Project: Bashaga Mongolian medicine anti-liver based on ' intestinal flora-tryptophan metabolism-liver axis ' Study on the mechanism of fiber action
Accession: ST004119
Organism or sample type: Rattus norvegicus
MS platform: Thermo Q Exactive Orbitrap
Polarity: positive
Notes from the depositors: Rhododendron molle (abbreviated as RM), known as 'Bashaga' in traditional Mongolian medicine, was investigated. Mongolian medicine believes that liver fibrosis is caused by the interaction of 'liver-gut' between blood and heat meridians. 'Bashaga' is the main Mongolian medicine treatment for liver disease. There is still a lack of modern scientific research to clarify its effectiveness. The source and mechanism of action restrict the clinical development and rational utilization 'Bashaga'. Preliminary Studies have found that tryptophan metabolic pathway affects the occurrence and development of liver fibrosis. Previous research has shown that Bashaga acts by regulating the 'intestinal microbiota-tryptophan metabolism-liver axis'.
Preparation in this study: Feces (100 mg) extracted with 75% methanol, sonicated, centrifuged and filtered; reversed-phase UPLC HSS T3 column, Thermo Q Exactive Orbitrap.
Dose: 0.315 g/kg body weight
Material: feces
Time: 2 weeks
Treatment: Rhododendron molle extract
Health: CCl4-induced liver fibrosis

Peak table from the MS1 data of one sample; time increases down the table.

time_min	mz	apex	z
7.82	367.336	6.3e5	-
7.82	389.305	5.1e5	-
7.82	919.902	2.7e5	-
7.82	195.994	2.2e5	-
7.86	428.373	2.4e6	1
7.86	349.235	7.1e5	-
7.86	309.242	5.6e5	-
7.86	300.272	5.5e5	-
7.86	461.326	3.3e5	-
7.86	295.263	3.1e5	-
7.86	291.232	2.4e5	-
7.86	389.267	1.9e5	-
7.89	443.183	1.6e6	1
7.89	441.372	1.3e6	1
7.89	465.165	5.7e5	-
7.89	456.320	5.0e5	-
7.89	343.300	4.5e5	-
7.89	460.209	3.1e5	-
7.89	267.232	2.3e5	-
7.89	331.263	1.9e5	-
7.93	483.344	2.1e6	1
7.93	329.268	2.0e6	-
7.93	407.330	1.2e6	-
7.93	473.325	9.3e5	1
7.93	370.295	6.5e5	-
7.93	461.363	5.8e5	-
7.93	367.299	5.6e5	-
7.93	217.195	5.2e5	-
7.93	200.228	4.5e5	-
7.93	327.268	4.4e5	-
7.97	344.352	2.3e6	1
7.97	401.341	1.9e6	1
7.97	455.352	1.7e6	1
7.97	437.341	1.6e6	1
7.97	311.258	1.4e6	-
7.97	351.251	1.2e6	-
7.97	297.242	1.0e6	-
7.97	293.247	8.1e5	-
7.97	261.221	6.4e5	-
7.97	433.331	5.1e5	-
7.97	460.351	4.6e5	-
7.97	112.520	3.8e5	-
8.00	431.312	1.8e6	1
8.00	454.389	7.6e5	-
8.00	427.284	5.6e5	-
8.00	387.253	2.5e5	-
8.00	414.308	2.3e5	-
8.00	385.310	2.2e5	-
8.04	170.060	1.2e6	-
8.04	387.289	1.0e6	-
8.04	369.279	6.4e5	-
8.04	502.388	4.7e5	-
8.04	369.315	4.7e5	-
8.04	421.310	3.7e5	-
8.04	626.366	3.7e5	-
8.08	481.329	6.9e5	1
8.08	437.305	4.0e5	-
8.11	554.420	2.3e6	1
8.11	355.263	2.1e6	1
8.11	144.066	1.9e6	-
8.11	423.326	1.1e6	-
8.11	399.362	8.1e5	1
8.11	543.291	8.0e5	1
8.11	383.294	6.7e5	-
8.11	297.279	5.9e5	-
8.11	321.242	5.3e5	-
8.11	373.237	4.5e5	-
8.11	565.273	3.3e5	-
8.11	659.353	3.3e5	-
8.11	405.315	3.1e5	-
8.11	126.055	2.8e5	-
8.11	309.257	2.2e5	-
8.15	501.303	1.2e6	-
8.15	337.274	1.0e6	-
8.15	305.247	8.9e5	1
8.15	323.258	4.0e5	-
8.15	442.376	3.8e5	-
8.15	317.268	3.6e5	-
8.15	345.279	2.7e5	-
8.15	496.348	2.1e5	-
8.15	401.305	1.9e5	-
8.19	393.261	2.0e6	1
8.19	326.287	6.9e5	1
8.19	371.279	5.7e5	-
8.19	403.284	3.6e5	-
8.19	271.226	3.3e5	-
8.19	473.308	2.7e5	-
8.19	507.368	1.9e5	-
8.22	205.159	2.4e6	-
8.22	177.164	1.6e6	-
8.22	411.326	1.4e6	1
8.22	237.221	1.3e6	-
8.22	233.190	1.2e6	-
8.22	255.232	1.2e6	-
8.22	219.174	1.2e6	-
8.22	391.336	1.1e6	-
8.22	515.371	1.1e6	1
8.22	215.179	1.0e6	-
8.22	187.148	8.7e5	-
8.22	221.190	8.4e5	-
